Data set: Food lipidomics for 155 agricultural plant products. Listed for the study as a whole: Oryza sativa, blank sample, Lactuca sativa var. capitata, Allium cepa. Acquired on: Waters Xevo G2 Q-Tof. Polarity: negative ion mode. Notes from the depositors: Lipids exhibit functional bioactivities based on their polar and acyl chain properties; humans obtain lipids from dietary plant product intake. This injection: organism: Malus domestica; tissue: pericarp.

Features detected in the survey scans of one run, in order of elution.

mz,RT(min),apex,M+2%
293.177,10.28,4.6e2,-
182.838,10.28,2.4e2,-
320.715,10.29,4.0e2,-
141.939,10.31,1.0e2,-
320.713,10.31,3.4e2,-
133.016,10.32,3.2e2,-
115.003,10.32,1.6e2,-
137.038,10.32,2.4e2,-
130.039,10.33,4.3e2,-
219.844,10.33,3.4e2,-
195.807,10.33,3.2e2,-
148.051,10.33,2.5e2,-
147.029,10.33,1.8e2,-
162.888,10.33,1.3e2,-
144.877,10.34,6.0e2,-
322.711,10.34,3.0e2,-
159.979,10.34,1.8e2,-
127.052,10.34,1.7e2,-
320.721,10.35,2.0e2,-
199.806,10.35,1.7e2,-
182.839,10.35,1.1e2,-
150.066,10.35,1.1e2,-
123.057,10.36,1.5e2,-
255.822,10.37,1.8e2,-
115.001,10.37,1.6e2,-
115.005,10.38,2.7e2,-
101.931,10.38,1.5e2,-
322.713,10.38,5.1e2,-
199.801,10.38,2.9e2,-
144.882,10.39,3.2e2,-
122.034,10.40,1.0e2,-
142.883,10.40,3.5e2,-
319.226,10.41,2.0e2,-
159.978,10.41,1.7e2,-
137.034,10.41,1.7e2,-
133.017,10.42,5.6e2,-
695.454,10.42,5.2e2,-
136.048,10.42,1.4e2,-
121.040,10.42,1.2e2,-
290.750,10.42,4.5e2,-
300.209,10.42,1.5e2,-
231.932,10.43,2.4e2,-
115.003,10.43,2.2e2,-
134.032,10.44,1.7e2,-
299.201,10.44,5.8e2,-
142.878,10.44,4.3e2,-
695.471,10.44,3.1e2,-
106.041,10.45,1.2e2,-
187.940,10.45,2.0e2,-
199.806,10.45,2.7e2,-
115.002,10.46,5.1e2,-
219.844,10.46,3.9e2,-
162.839,10.47,1.6e2,-
121.030,10.47,1.2e2,-
123.057,10.47,1.6e2,-
138.018,10.47,1.6e2,-
322.715,10.48,3.2e2,-
119.948,10.48,1.2e2,-
146.965,10.49,4.4e2,-
199.803,10.49,3.4e2,-
324.720,10.49,1.7e2,-
219.849,10.50,2.8e2,-
106.037,10.50,1.8e2,-
430.627,10.50,1.1e2,-
255.829,10.50,1.1e2,-
319.225,10.50,2.1e2,-
142.882,10.51,3.1e2,-
187.939,10.51,2.2e2,-
123.059,10.51,1.9e2,-
139.004,10.51,1.7e2,-
162.844,10.51,1.4e2,-
148.051,10.52,1.2e2,-
159.975,10.53,2.3e2,-
320.713,10.53,2.8e2,-
195.812,10.53,2.0e2,-
157.927,10.53,1.2e2,-
318.718,10.54,3.2e2,-
107.023,10.54,1.2e2,-
142.879,10.55,3.4e2,-
695.467,10.55,3.2e2,-
101.932,10.55,1.6e2,-
162.896,10.55,1.4e2,-
136.050,10.55,1.1e2,-
322.713,10.56,4.4e2,-
219.841,10.56,3.0e2,-
147.024,10.56,1.4e2,-
195.808,10.56,2.4e2,-
146.969,10.57,4.2e2,-
109.043,10.57,5.1e2,-
142.882,10.57,1.8e2,-
106.041,10.58,3.3e2,-
142.879,10.58,2.5e2,-
319.229,10.58,2.7e2,-
136.054,10.58,1.0e2,-
137.012,10.59,1.4e2,-
137.034,10.59,1.3e2,-
187.943,10.60,3.8e2,-
123.057,10.60,2.4e2,-
221.843,10.60,2.2e2,-
144.881,10.60,4.0e2,-
286.756,10.60,1.8e2,-
201.956,10.60,2.1e2,-
377.274,10.60,1.4e2,-
219.844,10.61,4.3e2,-
159.978,10.61,2.0e2,-
144.921,10.61,1.1e2,-
197.804,10.61,3.6e2,-
130.039,10.61,2.6e2,-
162.893,10.61,1.5e2,-
101.935,10.62,2.4e2,-
134.040,10.62,1.5e2,-
322.711,10.63,2.9e2,-
133.013,10.63,4.5e2,-
195.811,10.63,3.4e2,-
142.884,10.63,2.2e2,-
197.807,10.64,4.7e2,-
199.803,10.64,2.1e2,-
299.199,10.64,6.0e2,-
182.842,10.64,2.0e2,-
221.840,10.64,1.3e2,-
288.747,10.64,1.2e2,-
113.000,10.65,1.9e2,-
146.878,10.66,3.3e2,-
219.846,10.67,4.1e2,-
130.038,10.67,2.4e2,-
324.718,10.67,2.2e2,-
159.976,10.67,1.8e2,-
109.039,10.67,5.7e2,-
195.812,10.67,2.7e2,-
187.940,10.68,2.9e2,-
106.042,10.68,1.9e2,-
162.895,10.69,1.4e2,-
320.714,10.69,4.4e2,-
146.963,10.69,4.3e2,-
144.882,10.70,4.2e2,-
171.947,10.70,1.5e2,-
130.041,10.70,1.3e2,-
123.056,10.71,2.3e2,-
324.713,10.72,1.5e2,-
142.884,10.72,3.6e2,-
107.025,10.72,1.3e2,-
101.927,10.72,1.3e2,-
195.815,10.72,2.8e2,-
322.715,10.73,3.8e2,-
106.037,10.73,1.2e2,-
492.115,10.73,1.1e2,-
146.968,10.74,2.7e2,-
199.806,10.74,2.7e2,-
219.843,10.74,3.0e2,-
320.717,10.75,3.1e2,-
324.707,10.75,2.6e2,-
160.051,10.75,1.7e2,-
197.808,10.75,3.8e2,-
101.934,10.75,2.3e2,-
134.033,10.76,2.1e2,-
123.055,10.76,1.6e2,-
115.004,10.77,2.5e2,-
133.042,10.77,1.0e2,-
221.840,10.78,2.0e2,-
318.722,10.78,3.5e2,-
137.030,10.79,1.2e2,-
146.965,10.79,4.3e2,-
320.710,10.79,3.4e2,-
195.808,10.79,2.6e2,-
121.035,10.80,2.2e2,-
123.051,10.80,2.1e2,-
318.714,10.80,1.8e2,-
691.427,10.81,2.4e2,-
133.013,10.82,3.6e2,-
159.973,10.82,1.5e2,-
162.837,10.82,1.1e2,-
322.714,10.82,2.9e2,-
319.226,10.83,2.2e2,-
142.878,10.83,1.7e2,-
115.002,10.84,1.7e2,-
226.897,10.84,1.4e2,-
320.718,10.84,3.1e2,-
134.038,10.84,1.6e2,-
693.456,10.84,1.4e2,-
286.752,10.84,2.0e2,-
299.202,10.85,5.7e2,-
146.968,10.85,3.9e2,-
127.046,10.85,2.6e2,-
671.466,10.86,2.7e2,-
300.202,10.87,3.6e2,-
669.455,10.87,1.5e2,-
231.931,10.87,1.7e2,-
318.719,10.88,1.3e2,-
144.882,10.88,4.0e2,-
195.808,10.88,3.5e2,-
148.053,10.88,1.6e2,-
485.279,10.88,1.1e2,-
142.883,10.89,4.2e2,-
199.803,10.89,2.3e2,-
255.825,10.89,2.1e2,-
123.052,10.89,2.0e2,-
187.944,10.89,1.8e2,-
219.848,10.89,4.4e2,-
182.836,10.89,1.7e2,-
320.718,10.89,6.0e2,-
